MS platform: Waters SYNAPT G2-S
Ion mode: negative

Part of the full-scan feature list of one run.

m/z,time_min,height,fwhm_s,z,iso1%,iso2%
287.089,6.40,4.4e2,25,-,-,-
257.137,6.46,2.3e3,29,-,-,-
377.212,6.46,2.2e3,20,-,-,-
145.062,6.46,2.2e3,34,-,-,-
531.271,6.46,1.9e3,37,-,-,-
484.252,6.46,1.7e3,22,-,-,-
523.208,6.46,1.5e3,22,-,-,-
293.136,6.46,1.2e3,74,-,-,-
467.147,6.46,1.1e3,20,-,-,-
505.220,6.46,9.9e2,25,-,-,-
591.226,6.46,6.9e2,42,-,-,-
329.099,6.46,4.7e2,49,-,-,-
441.131,6.54,2.4e3,37,-,-,-
259.152,6.54,2.0e3,29,-,-,-
417.170,6.54,1.8e3,17,-,-,-
203.127,6.54,1.8e3,41,-,-,-
501.223,6.54,1.4e3,29,-,-,-
533.285,6.54,1.2e3,41,-,-,-
277.090,6.54,1.1e3,17,-,-,-
627.325,6.54,1.1e3,37,-,-,-
311.145,6.54,6.7e2,61,-,-,-
331.135,6.60,2.3e3,17,-,-,-
373.181,6.60,2.3e3,24,-,-,-
269.136,6.60,2.2e3,49,-,-,-
467.220,6.60,2.2e3,29,-,-,-
247.093,6.60,1.5e3,29,-,-,-
485.230,6.60,1.4e3,58,-,-,-
301.070,6.60,1.3e3,37,-,-,-
571.168,6.60,1.2e3,41,-,-,-
461.174,6.60,1.0e3,49,-,-,-
387.233,6.60,1.0e3,22,-,-,-
245.080,6.60,7.5e2,61,-,-,-
483.180,6.68,2.5e3,12,-,-,-
379.207,6.68,2.4e3,20,-,-,-
581.284,6.68,1.8e3,32,-,-,-
430.208,6.68,1.7e3,66,-,-,-
567.269,6.68,1.6e3,16,-,-,-
481.163,6.68,1.6e3,32,-,-,-
488.186,6.68,1.6e3,29,-,-,-
103.004,6.68,1.1e3,41,-,-,-
475.247,6.68,9.4e2,46,-,-,-
339.140,6.68,8.1e2,49,-,-,-
491.240,6.68,5.7e2,37,-,-,-
313.108,6.74,2.6e3,12,-,-,-
267.158,6.74,2.5e3,24,-,-,-
465.205,6.74,2.0e3,32,-,-,-
313.162,6.74,1.4e3,61,-,-,-
491.217,6.74,1.1e3,61,-,-,-
177.092,6.74,8.8e2,49,-,-,-
325.162,6.74,8.2e2,70,-,-,-
355.171,6.74,5.4e2,37,-,-,-
281.138,6.80,2.7e3,91,-,-,-
405.208,6.80,2.6e3,20,-,-,-
474.169,6.80,2.2e3,49,-,-,-
391.228,6.80,2.2e3,20,-,-,-
497.267,6.80,2.0e3,32,-,-,-
455.222,6.80,1.7e3,41,-,-,-
462.277,6.80,1.6e3,37,-,-,-
498.273,6.80,1.2e3,32,-,-,-
473.194,6.80,1.2e3,49,-,-,-
355.152,6.80,1.1e3,78,-,-,-
346.165,6.80,1.0e3,46,-,-,-
458.203,6.80,9.7e2,32,-,-,-
525.187,6.80,9.4e2,37,-,-,-
485.268,6.80,7.1e2,34,-,-,-
537.259,6.80,6.5e2,25,-,-,-
453.242,6.80,6.1e2,44,-,-,-
303.123,6.80,6.1e2,24,-,-,-
497.194,6.88,2.5e3,20,-,-,-
251.093,6.88,2.2e3,20,-,-,-
173.118,6.88,1.9e3,24,-,-,-
451.189,6.88,1.6e3,46,-,-,-
641.341,6.88,1.4e3,29,-,-,-
305.135,6.88,1.2e3,24,-,-,-
309.132,6.88,1.2e3,29,-,-,-
339.177,6.88,1.2e3,58,-,-,-
323.182,6.88,1.1e3,65,-,-,-
397.164,6.88,1.1e3,46,-,-,-
449.268,6.88,7.8e2,17,-,-,-
441.241,6.88,7.0e2,41,-,-,-
584.222,6.88,5.5e2,34,-,-,-
217.143,6.94,2.6e3,36,-,-,-
387.197,6.94,2.6e3,20,-,-,-
327.177,6.94,1.9e3,17,-,-,-
403.228,6.94,1.8e3,29,-,-,-
487.209,6.94,1.7e3,34,-,-,-
321.166,6.94,1.2e3,46,-,-,-
429.243,6.94,8.5e2,69,-,-,-
357.168,6.94,8.5e2,41,-,-,-
553.253,6.94,7.6e2,54,-,-,-
385.217,6.94,7.5e2,69,-,-,-
427.225,6.94,6.6e2,61,-,-,-
443.221,7.02,2.6e3,41,-,-,-
467.206,7.02,1.5e3,20,-,-,-
517.290,7.02,1.4e3,62,-,-,-
209.083,7.02,1.3e3,37,-,-,-
515.275,7.02,1.2e3,70,-,-,-
262.974,7.02,1.0e3,24,-,-,-
442.210,7.02,9.2e2,49,-,-,-
483.213,7.08,2.7e3,49,-,-,-
289.104,7.08,1.9e3,25,-,-,-
269.082,7.08,1.8e3,20,-,-,-
232.057,7.08,1.0e3,42,-,-,-
552.236,7.08,9.6e2,37,-,-,-
343.172,7.08,7.4e2,29,-,-,-
417.243,7.08,6.7e2,24,-,-,-
299.145,7.08,5.6e2,41,-,-,-
221.080,7.16,2.7e3,20,-,-,-
221.116,7.16,2.0e3,29,-,-,-
277.141,7.16,1.7e3,29,-,-,-
341.193,7.16,1.6e3,29,-,-,-
421.218,7.16,1.6e3,34,1,34,-
433.236,7.16,9.7e2,46,-,-,-
379.172,7.16,7.5e2,34,-,-,-
469.199,7.16,7.1e2,29,-,-,-
391.169,7.16,7.0e2,58,-,-,-
171.138,7.16,6.3e2,32,-,-,-
185.154,7.16,6.0e2,37,-,-,-
487.282,7.16,5.9e2,20,-,-,-
287.183,7.22,1.5e3,20,-,-,-
489.225,7.22,1.3e3,58,-,-,-
345.130,7.22,1.0e3,29,-,-,-
207.102,7.22,9.1e2,29,-,-,-
357.187,7.22,8.8e2,61,-,-,-
457.236,7.22,8.4e2,29,-,-,-
319.150,7.22,7.2e2,61,-,-,-
479.256,7.22,6.8e2,49,-,-,-
275.124,7.22,6.5e2,37,-,-,-
361.199,7.22,5.9e2,41,-,-,-
455.256,7.22,5.8e2,45,-,-,-
259.189,7.28,2.6e3,24,-,-,-
288.615,7.28,2.5e3,34,-,-,-
375.178,7.28,2.4e3,20,-,-,-
347.166,7.28,2.2e3,20,-,-,-
365.157,7.28,1.5e3,53,-,-,-
238.075,7.28,1.4e3,25,-,-,-
353.193,7.28,1.2e3,53,-,-,-
341.138,7.28,1.0e3,41,-,-,-
447.252,7.28,9.8e2,45,-,-,-
503.313,7.28,9.4e2,61,-,-,-
369.223,7.28,8.6e2,107,-,-,-
180.066,7.28,8.0e2,29,-,-,-
349.161,7.28,7.0e2,86,-,-,-
367.206,7.28,6.2e2,62,-,-,-
413.190,7.28,4.5e2,32,-,-,-
611.366,7.36,2.2e3,42,-,-,-
515.240,7.36,2.0e3,20,-,-,-
512.239,7.36,1.7e3,25,-,-,-
255.120,7.36,1.6e3,20,-,-,-
417.238,7.36,1.1e3,20,-,-,-
445.272,7.36,1.0e3,37,-,-,-
467.220,7.36,8.4e2,41,-,-,-
296.974,7.36,7.2e2,32,-,-,-
431.258,7.36,6.5e2,49,-,-,-
399.177,7.36,5.6e2,22,-,-,-
445.236,7.42,2.1e3,42,1,27,-
285.168,7.42,2.1e3,37,-,-,-
231.158,7.42,1.8e3,29,-,-,-
335.182,7.42,1.6e3,25,-,-,-
342.224,7.42,1.4e3,45,-,-,-
345.165,7.42,1.3e3,25,-,-,-
545.285,7.42,1.2e3,29,-,-,-
469.236,7.42,8.4e2,44,-,-,-
353.155,7.42,6.9e2,54,-,-,-
457.272,7.42,6.1e2,110,-,-,-
230.984,7.42,5.0e2,29,-,-,-
389.188,7.42,3.8e2,37,-,-,-
483.287,7.42,3.7e2,45,-,-,-
477.252,7.50,2.3e3,25,-,-,-
493.272,7.50,2.3e3,22,-,-,-
245.064,7.50,1.7e3,29,-,-,-
377.193,7.50,1.6e3,24,-,-,-
330.976,7.50,1.2e3,20,-,-,-
318.976,7.50,1.1e3,24,-,-,-
301.198,7.50,9.9e2,32,-,-,-
383.201,7.50,9.2e2,45,-,-,-
268.153,7.50,9.0e2,20,-,-,-
433.272,7.50,6.9e2,20,-,-,-
313.070,7.50,6.9e2,36,-,-,-
381.186,7.50,6.5e2,81,-,-,-
199.169,7.50,3.6e2,25,-,-,-
325.197,7.56,2.0e3,29,1,17,-
309.167,7.56,1.6e3,110,1,25,-
297.167,7.56,1.5e3,69,-,-,-
281.135,7.56,1.3e3,62,-,-,-
309.128,7.56,1.0e3,17,-,-,-
248.958,7.56,9.5e2,36,-,-,-
399.229,7.56,9.2e2,45,-,-,-
371.201,7.56,8.8e2,41,-,-,-
214.151,7.56,8.0e2,24,-,-,-
345.185,7.56,6.5e2,34,-,-,-
425.214,7.56,5.4e2,33,-,-,-
311.145,7.56,4.9e2,44,-,-,-
202.152,7.56,4.0e2,20,-,-,-
543.270,7.64,2.2e3,12,-,-,-
313.143,7.64,2.1e3,24,-,-,-
307.153,7.64,2.0e3,42,1,26,-
359.202,7.64,1.2e3,57,-,-,-
361.218,7.64,9.5e2,15,-,-,-
300.988,7.64,9.3e2,25,-,-,-
469.272,7.64,6.5e2,36,-,-,-
351.158,7.64,6.4e2,33,-,-,-
216.988,7.64,5.2e2,33,-,-,-
449.208,7.64,4.9e2,32,-,-,-
191.106,7.64,3.3e2,20,-,-,-
239.163,7.70,2.1e3,33,-,-,-
319.188,7.70,1.6e3,37,1,23,-
473.267,7.70,1.5e3,12,-,-,-
367.171,7.70,1.2e3,32,-,-,-
341.064,7.70,1.2e3,20,-,-,-
305.172,7.70,8.8e2,79,-,-,-
347.143,7.70,7.2e2,37,-,-,-
315.156,7.70,4.9e2,73,-,-,-
471.287,7.70,4.4e2,15,-,-,-
245.174,7.76,2.5e3,20,-,-,-
333.166,7.76,2.2e3,20,-,-,-
295.188,7.76,1.2e3,15,-,-,-
346.970,7.76,1.1e3,32,-,-,-
167.143,7.76,1.0e3,15,-,-,-
280.980,7.76,8.7e2,29,-,-,-
225.058,7.76,5.8e2,40,-,-,-
145.930,7.76,3.2e2,25,-,-,-
223.168,7.84,2.6e3,17,-,-,-
365.189,7.84,1.9e3,20,-,-,-
317.172,7.84,1.3e3,24,-,-,-
333.202,7.84,1.1e3,62,-,-,-
415.173,7.84,9.2e2,12,-,-,-
353.189,7.84,8.3e2,52,-,-,-
373.218,7.84,8.0e2,37,-,-,-
373.163,7.84,6.9e2,37,-,-,-
267.158,7.90,2.4e3,20,-,-,-
540.319,7.90,1.9e3,66,-,-,-
443.258,7.90,1.1e3,32,-,-,-
297.149,7.90,9.2e2,17,-,-,-
335.144,7.90,8.7e2,17,-,-,-
441.244,7.90,8.4e2,17,-,-,-
487.282,7.90,7.3e2,40,-,-,-
299.162,7.90,6.5e2,40,-,-,-
393.165,7.90,6.5e2,57,-,-,-
380.209,7.90,3.7e2,33,-,-,-
251.163,7.98,1.8e3,57,-,-,-
361.159,7.98,1.5e3,17,-,-,-
423.195,7.98,1.1e3,32,-,-,-
527.276,7.98,7.7e2,20,-,-,-
355.079,7.98,7.6e2,29,-,-,-
178.050,7.98,7.0e2,77,-,-,-
345.126,7.98,5.8e2,37,-,-,-
409.215,8.04,1.4e3,17,-,-,-
295.152,8.04,1.2e3,128,-,-,-
196.983,8.04,6.5e2,29,-,-,-
310.205,8.04,4.6e2,50,-,-,-
342.869,8.04,4.0e2,42,-,-,-
171.138,8.12,2.4e3,20,-,-,-
269.173,8.12,2.3e3,32,-,-,-
288.616,8.12,1.9e3,57,2,33,-
379.205,8.12,1.9e3,37,-,-,-
328.162,8.12,7.4e2,17,-,-,-
541.323,8.12,6.2e2,77,-,-,-
375.178,8.12,4.6e2,20,-,-,-
183.011,8.12,3.4e2,62,-,-,-
331.188,8.18,1.8e3,20,-,-,-
355.189,8.18,1.7e3,37,-,-,-
321.203,8.18,1.6e3,54,-,-,-
451.030,8.18,1.3e3,44,-,-,-
312.120,8.18,1.0e3,20,-,-,-
485.269,8.18,9.9e2,20,-,-,-
571.277,8.18,8.9e2,24,-,-,-
600.311,8.18,4.4e2,81,-,-,-
399.268,8.18,3.7e2,25,-,-,-
413.247,8.18,2.5e2,37,-,-,-
271.061,8.24,2.3e3,29,1,20,-
379.069,8.24,1.9e3,25,-,-,-
387.233,8.24,1.9e3,25,1,20,-
235.098,8.24,1.3e3,29,-,-,-
365.194,8.24,9.0e2,29,-,-,-
279.612,8.24,7.0e2,33,-,-,-
427.261,8.24,3.9e2,33,-,-,-
297.165,8.32,1.4e3,25,-,-,-
275.163,8.32,9.8e2,20,-,-,-
369.095,8.32,7.2e2,25,-,-,-
341.101,8.32,7.0e2,40,-,-,-
303.192,8.32,4.8e2,45,-,-,-
391.240,8.32,4.6e2,36,-,-,-
339.176,8.32,4.1e2,25,-,-,-
341.174,8.38,2.5e3,25,-,-,-
455.163,8.38,1.2e3,25,-,-,-
195.174,8.38,8.3e2,29,-,-,-
355.116,8.38,6.9e2,64,-,-,-
451.259,8.38,5.8e2,29,-,-,-
169.159,8.38,5.2e2,45,-,-,-
328.253,8.46,8.5e2,25,-,-,-
443.293,8.46,7.9e2,25,-,-,-
363.214,8.46,6.7e2,29,-,-,-
146.922,8.46,2.4e2,25,-,-,-
377.228,8.46,2.3e2,32,-,-,-
323.218,8.51,1.8e3,17,-,-,-
295.133,8.51,1.6e3,42,-,-,-
599.307,8.51,1.3e3,89,-,-,-
437.211,8.51,1.3e3,29,-,-,-
230.182,8.51,8.7e2,32,-,-,-
471.285,8.51,7.2e2,54,-,-,-
183.174,8.51,6.7e2,40,-,-,-
118.933,8.51,5.9e2,107,-,-,-
274.785,8.51,4.9e2,69,-,-,-
322.207,8.51,4.8e2,33,-,-,-
407.234,8.60,1.2e3,24,-,-,-
411.267,8.60,7.5e2,20,-,-,-
291.193,8.60,6.7e2,69,-,-,-
176.858,8.60,4.0e2,57,-,-,-
473.272,8.65,1.2e3,32,-,-,-
263.162,8.65,9.4e2,61,-,-,-
200.850,8.65,7.0e2,32,-,-,-
293.207,8.71,2.5e3,37,-,-,-
318.166,8.71,1.2e3,15,-,-,-
327.191,8.71,7.6e2,25,-,-,-
354.230,8.71,4.8e2,45,-,-,-
429.192,8.79,9.9e2,24,-,-,-
479.190,8.79,9.5e2,12,-,-,-
247.167,8.79,6.3e2,32,-,-,-
421.249,8.85,2.1e3,17,-,-,-
335.216,8.85,1.1e3,61,-,-,-
174.863,8.85,9.2e2,86,-,-,-
441.149,8.85,4.6e2,70,-,-,-
328.899,8.85,3.2e2,69,-,-,-
341.173,8.93,2.3e3,17,-,-,-
325.194,8.93,1.4e3,34,-,-,-
479.290,8.93,7.9e2,22,-,-,-
397.123,8.93,5.8e2,37,-,-,-
330.166,8.99,2.7e3,17,-,-,-
323.218,8.99,2.5e3,17,-,-,-
211.168,8.99,2.5e3,25,-,-,-
480.299,8.99,2.4e3,49,-,-,-
225.184,8.99,2.4e3,17,-,-,-
279.159,8.99,2.3e3,17,-,-,-
265.214,8.99,2.3e3,17,-,-,-
371.273,8.99,2.2e3,17,-,-,-
253.178,8.99,2.1e3,66,-,-,-
357.258,8.99,2.1e3,29,-,-,-
251.235,8.99,2.0e3,20,-,-,-
351.211,8.99,2.0e3,42,-,-,-
343.280,8.99,1.9e3,49,-,-,-
311.164,8.99,1.8e3,17,-,-,-
357.295,8.99,1.8e3,24,-,-,-
197.189,8.99,1.7e3,24,-,-,-
349.232,8.99,1.7e3,17,-,-,-
329.228,8.99,1.6e3,17,-,-,-
371.310,8.99,1.6e3,25,-,-,-
307.223,8.99,1.6e3,17,-,-,-
385.289,8.99,1.5e3,45,-,-,-
363.210,8.99,1.5e3,24,-,-,-
395.272,8.99,1.5e3,17,-,-,-
365.262,8.99,1.5e3,25,-,-,-
237.220,8.99,1.5e3,29,-,-,-
353.225,8.99,1.5e3,41,-,-,-
337.231,8.99,1.4e3,69,-,-,-
381.294,8.99,1.4e3,37,-,-,-
351.248,8.99,1.4e3,20,-,-,-
383.311,8.99,1.3e3,12,-,-,-
483.248,8.99,1.3e3,42,-,-,-
439.296,8.99,1.3e3,20,-,-,-
411.302,8.99,1.3e3,20,-,-,-
568.349,8.99,1.2e3,32,1,38,-
335.183,8.99,1.1e3,13,-,-,-
413.319,8.99,1.0e3,37,-,-,-
409.288,8.99,1.0e3,24,-,-,-
319.223,8.99,1.0e3,29,-,-,-
413.283,8.99,1.0e3,36,-,-,-
397.289,8.99,9.5e2,86,-,-,-
346.199,8.99,8.8e2,32,-,-,-
427.297,8.99,8.8e2,17,-,-,-
425.319,8.99,8.3e2,41,-,-,-
251.198,8.99,8.1e2,36,-,-,-
349.196,8.99,8.0e2,32,-,-,-
356.246,8.99,8.0e2,61,-,-,-
319.187,8.99,7.4e2,29,-,-,-
435.265,8.99,7.3e2,29,-,-,-
379.183,8.99,6.9e2,29,-,-,-
395.309,8.99,6.7e2,49,-,-,-
380.212,8.99,6.0e2,29,-,-,-
373.159,8.99,5.9e2,45,-,-,-
176.894,8.99,5.8e2,119,-,-,-
453.313,8.99,5.8e2,42,-,-,-
409.123,8.99,5.5e2,52,-,-,-
467.327,8.99,5.4e2,41,-,-,-
441.313,8.99,5.3e2,45,-,-,-
415.299,8.99,5.0e2,32,-,-,-
196.902,8.99,4.9e2,49,-,-,-
423.229,8.99,4.5e2,42,-,-,-
451.226,8.99,3.7e2,32,-,-,-
439.168,9.07,2.4e3,20,-,-,-
395.146,9.07,1.5e3,15,1,31,-
401.180,9.07,1.5e3,34,-,-,-
371.146,9.07,1.3e3,77,-,-,-
323.180,9.07,1.3e3,25,-,-,-
435.227,9.07,1.2e3,20,-,-,-
419.236,9.07,1.1e3,29,-,-,-
423.137,9.07,5.7e2,52,-,-,-
508.331,9.07,5.6e2,42,-,-,-
515.185,9.07,5.1e2,25,-,-,-
312.761,9.07,4.0e2,61,-,-,-
